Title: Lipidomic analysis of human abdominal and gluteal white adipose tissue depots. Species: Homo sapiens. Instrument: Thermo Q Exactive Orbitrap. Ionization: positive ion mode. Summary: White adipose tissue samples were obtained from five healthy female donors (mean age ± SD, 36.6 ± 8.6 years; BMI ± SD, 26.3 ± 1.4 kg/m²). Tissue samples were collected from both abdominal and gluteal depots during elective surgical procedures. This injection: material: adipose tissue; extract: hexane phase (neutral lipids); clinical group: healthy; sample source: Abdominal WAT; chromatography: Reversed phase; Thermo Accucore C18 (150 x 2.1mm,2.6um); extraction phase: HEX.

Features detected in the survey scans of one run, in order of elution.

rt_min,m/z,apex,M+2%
26.93,647.4599,2.2e5,-
26.93,842.8336,1.3e5,-
26.93,866.8167,1.2e5,-
26.93,832.2419,8.5e4,-
26.93,798.7478,8.1e4,-
26.93,782.7235,7.2e4,-
26.98,565.5680,2.1e5,-
26.98,422.3271,2.0e5,-
26.98,450.3586,1.1e5,-
26.98,638.3100,8.0e4,-
26.98,311.1271,7.0e4,-
27.02,922.9177,4.1e5,-
27.02,978.9431,3.7e5,-
27.02,927.8729,2.7e5,-
27.02,983.8991,1.3e5,-
27.02,772.2746,1.3e5,-
27.07,372.3197,2.8e5,-
27.07,1039.9051,1.6e5,-
27.11,855.7417,8.2e5,-
27.11,548.5049,7.9e5,-
27.11,1059.0067,4.4e5,-
27.11,829.7265,3.3e5,-
27.11,420.3196,2.3e5,-
27.11,611.1859,2.2e5,-
27.11,687.2029,8.4e4,-
27.11,523.4733,8.2e4,-
27.11,537.1673,8.2e4,-
27.11,475.4155,7.6e4,-
27.11,960.8962,7.6e4,-
27.11,839.7902,7.5e4,-
27.16,907.7740,1.0e6,-
27.16,699.2568,2.6e5,-
27.16,1139.1065,1.7e5,-
27.16,896.7736,9.2e4,-
27.20,415.1064,9.1e4,-
27.25,284.2952,4.2e5,-
27.25,839.8361,1.6e5,-
27.25,295.2123,8.2e4,-
27.25,293.1735,7.9e4,-
27.29,992.9595,1.1e6,25
